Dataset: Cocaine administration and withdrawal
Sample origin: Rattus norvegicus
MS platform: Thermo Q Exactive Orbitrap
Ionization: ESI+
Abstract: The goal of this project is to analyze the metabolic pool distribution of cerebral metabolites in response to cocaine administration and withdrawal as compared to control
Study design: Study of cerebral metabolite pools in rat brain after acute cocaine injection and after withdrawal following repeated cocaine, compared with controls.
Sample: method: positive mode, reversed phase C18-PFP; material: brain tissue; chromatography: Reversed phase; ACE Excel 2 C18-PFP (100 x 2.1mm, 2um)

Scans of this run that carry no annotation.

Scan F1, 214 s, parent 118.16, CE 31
72.09(100)

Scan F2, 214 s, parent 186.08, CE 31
110.12(71)
123.11(19)
139.22(13)
151.19(16)
157.18(19)
158.15(9)
167.07(90)
168.22(43)
169.03(100)
170.11(13)

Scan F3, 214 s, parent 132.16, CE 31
86.13(100)

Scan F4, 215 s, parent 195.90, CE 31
151.11(3)
154.11(2)
163.90(100)
167.09(3)
177.10(6)
178.09(7)
179.12(2)

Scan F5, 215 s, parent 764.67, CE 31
304.86(27)
452.42(26)
608.34(100)
609.36(32)
644.77(21)
678.22(29)
684.99(60)
701.64(35)
708.84(83)
718.07(60)

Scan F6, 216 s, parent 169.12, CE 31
107.23(2)
123.21(4)
137.01(6)
141.13(7)
150.15(94)
151.10(100)

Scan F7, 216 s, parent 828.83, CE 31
647.55(5)
708.05(22)
712.52(22)
753.12(38)
779.42(5)
781.43(51)
798.75(7)
803.23(100)
810.97(4)
812.41(28)

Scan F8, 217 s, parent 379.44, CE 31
362.26(61)
370.66(100)

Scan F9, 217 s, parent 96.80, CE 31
55.16(45)
67.12(3)
67.95(5)
69.17(100)
70.02(5)
79.11(92)
97.12(5)

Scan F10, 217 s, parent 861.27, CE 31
748.44(22)
789.16(17)
793.71(54)
821.82(83)
839.18(35)
842.28(24)
842.99(16)
843.65(100)
844.33(26)
846.91(30)

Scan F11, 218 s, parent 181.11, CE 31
132.30(5)
133.15(54)
134.12(100)
135.16(21)
149.00(27)
160.94(2)
162.03(4)
163.07(6)

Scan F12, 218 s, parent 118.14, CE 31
72.08(100)

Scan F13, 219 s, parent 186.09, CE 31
110.07(69)
123.06(21)
139.14(18)
151.13(13)
153.08(11)
157.09(20)
167.12(100)
168.33(55)
169.05(97)
170.09(16)

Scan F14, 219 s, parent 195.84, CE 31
151.05(3)
163.88(100)
167.11(2)
177.08(6)
178.05(6)

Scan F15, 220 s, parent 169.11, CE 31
123.14(4)
136.97(9)
141.10(8)
150.15(97)
151.10(100)

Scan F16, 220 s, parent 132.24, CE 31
86.10(100)

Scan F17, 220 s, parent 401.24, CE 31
251.58(4)
273.59(3)
295.52(3)
384.22(100)
392.68(100)

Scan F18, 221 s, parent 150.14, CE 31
107.07(77)
108.16(5)
121.14(19)
122.16(21)
123.20(70)
130.02(14)
131.05(96)
132.13(100)
133.10(39)
150.12(18)

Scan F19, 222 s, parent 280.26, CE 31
207.28(6)
219.21(5)
234.22(100)
235.25(15)
236.21(7)

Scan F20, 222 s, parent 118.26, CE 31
72.10(100)

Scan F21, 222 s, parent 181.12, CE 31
132.10(3)
133.15(60)
134.14(100)
135.13(21)
139.19(4)
148.98(32)
162.06(5)
163.09(8)

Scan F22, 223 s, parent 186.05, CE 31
110.03(85)
139.11(17)
140.10(13)
141.10(19)
142.12(17)
149.17(11)
157.09(19)
167.03(100)
168.22(42)
169.06(60)

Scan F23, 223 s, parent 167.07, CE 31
107.19(12)
120.13(67)
121.14(33)
123.08(14)
134.92(100)
138.11(17)
139.16(15)
148.20(13)
149.12(83)
150.12(74)

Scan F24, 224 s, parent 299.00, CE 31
150.10(100)

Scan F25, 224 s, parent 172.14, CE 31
88.05(16)
89.20(47)
125.17(13)
126.14(17)
130.11(80)
139.16(20)
143.11(17)
153.05(100)
154.08(37)
155.07(47)

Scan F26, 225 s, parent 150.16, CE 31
107.05(4)
122.15(16)
123.06(10)
130.11(16)
131.11(100)
132.04(90)
133.04(15)
148.02(2)
150.10(25)

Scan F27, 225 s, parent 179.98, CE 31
59.18(5)
119.11(9)
121.16(13)
132.19(10)
133.12(31)
134.12(20)
151.06(7)
161.09(71)
162.29(24)
163.18(100)

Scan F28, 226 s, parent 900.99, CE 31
649.65(41)
700.25(53)
726.39(43)
727.12(43)
735.51(42)
792.54(35)
859.98(79)
863.30(68)
863.91(100)
866.82(38)

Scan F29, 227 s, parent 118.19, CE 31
72.11(100)

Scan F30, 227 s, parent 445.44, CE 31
229.58(3)
251.60(7)
273.53(6)
295.45(8)
317.60(2)
392.71(3)
414.93(4)
428.31(100)
436.70(59)
437.32(3)

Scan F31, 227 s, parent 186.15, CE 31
110.06(84)
123.22(11)
126.20(10)
139.11(19)
140.09(16)
141.00(11)
157.05(20)
167.07(100)
168.08(36)
169.01(92)

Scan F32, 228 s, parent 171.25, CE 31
72.11(12)
89.08(100)
152.05(5)
153.04(5)

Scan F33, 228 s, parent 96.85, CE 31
55.20(41)
67.30(3)
69.14(82)
79.13(100)
81.13(4)
97.15(18)

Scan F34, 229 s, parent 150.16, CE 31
104.16(3)
107.25(8)
121.11(22)
122.14(21)
123.11(75)
130.11(16)
131.09(81)
132.09(100)
133.10(23)
150.09(16)

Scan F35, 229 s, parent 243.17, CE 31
172.13(100)
173.20(11)
198.09(69)
199.36(16)
200.07(77)
201.08(8)
216.13(13)
225.34(4)
226.02(27)
243.10(14)

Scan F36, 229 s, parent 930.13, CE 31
374.10(71)
473.12(96)
474.13(23)
542.05(25)
560.15(100)
812.10(27)
864.44(99)
868.94(55)
911.71(32)
912.34(34)

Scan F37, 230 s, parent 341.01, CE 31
127.13(4)
156.20(3)
171.12(100)
310.19(9)
311.25(3)

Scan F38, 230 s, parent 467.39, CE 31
221.17(3)
229.57(7)
251.65(8)
273.51(10)
295.57(5)
317.69(4)
414.79(6)
436.71(5)
450.24(100)
458.65(33)

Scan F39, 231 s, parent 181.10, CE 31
132.09(3)
133.16(60)
134.13(100)
135.11(24)
148.99(27)
160.93(3)
162.04(4)
163.09(7)

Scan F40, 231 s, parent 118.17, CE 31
72.10(100)

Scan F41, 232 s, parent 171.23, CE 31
72.05(12)
89.08(100)
125.06(3)
152.06(7)
153.09(7)

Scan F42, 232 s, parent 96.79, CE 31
55.17(50)
68.55(14)
69.19(61)
79.08(100)
97.11(15)

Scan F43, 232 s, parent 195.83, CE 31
89.13(3)
135.19(4)
149.08(4)
150.12(18)
151.15(5)
163.27(18)
164.00(100)
177.08(12)
178.07(14)
179.15(4)

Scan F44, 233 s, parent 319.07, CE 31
167.17(22)
272.23(95)
273.17(48)
277.10(67)
287.18(26)
288.10(25)
299.15(22)
300.23(100)
301.18(80)
302.23(29)

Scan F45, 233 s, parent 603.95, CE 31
272.33(3)
273.31(2)
301.02(44)
302.06(100)
303.10(61)
304.26(3)
434.50(3)
435.32(3)

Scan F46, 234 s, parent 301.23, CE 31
133.14(66)
134.11(100)
135.11(3)
270.24(3)
271.17(12)

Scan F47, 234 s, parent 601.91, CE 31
300.99(44)
302.02(43)
431.41(33)
432.44(83)
433.34(100)
434.37(61)
569.34(37)
570.28(35)
584.21(67)
585.36(32)

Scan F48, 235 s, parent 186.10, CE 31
110.05(73)
111.11(9)
123.17(10)
126.17(11)
139.07(13)
153.09(10)
157.08(17)
167.02(100)
168.28(36)
169.14(55)

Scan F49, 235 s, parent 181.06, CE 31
132.07(3)
133.18(65)
134.12(100)
135.13(23)
148.99(39)
161.00(3)
162.04(5)
163.09(13)

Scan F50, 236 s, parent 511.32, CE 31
221.09(7)
229.56(10)
251.67(16)
273.51(15)
295.48(12)
317.75(4)
458.81(11)
480.79(12)
494.25(100)
502.67(5)

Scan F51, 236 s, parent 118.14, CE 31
72.08(100)

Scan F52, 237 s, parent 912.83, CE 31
708.37(100)
709.38(25)
720.32(21)
792.45(17)
803.03(27)
887.56(17)
889.47(18)
890.75(25)
893.44(19)
898.22(31)

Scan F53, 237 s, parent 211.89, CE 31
149.07(57)
155.12(13)
165.05(14)
166.12(27)
179.08(38)
180.14(13)
183.13(25)
193.07(100)
194.04(68)
195.07(25)

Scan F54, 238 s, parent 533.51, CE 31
221.17(12)
229.62(15)
251.55(16)
273.72(17)
295.43(17)
480.81(15)
502.88(16)
515.75(12)
516.35(100)
524.69(9)

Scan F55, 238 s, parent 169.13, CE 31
107.11(3)
109.17(2)
123.14(6)
137.01(18)
141.19(13)
150.10(87)
151.10(100)
152.09(3)

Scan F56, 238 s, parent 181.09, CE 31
133.07(62)
134.12(100)
135.11(21)
148.97(31)
160.88(3)
162.03(5)
163.06(10)
164.16(2)

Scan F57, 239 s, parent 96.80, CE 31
55.12(38)
67.22(8)
69.09(100)
79.15(92)

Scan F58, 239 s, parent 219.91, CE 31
126.14(28)
173.06(8)
175.06(4)
177.19(4)
187.11(4)
191.03(5)
201.11(30)
202.14(100)
203.10(54)
205.10(5)

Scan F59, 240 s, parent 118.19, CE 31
72.10(100)

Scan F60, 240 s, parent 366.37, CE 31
246.21(2)
264.23(9)
292.22(5)
293.31(7)
305.27(5)
320.31(100)
321.25(22)
322.29(7)
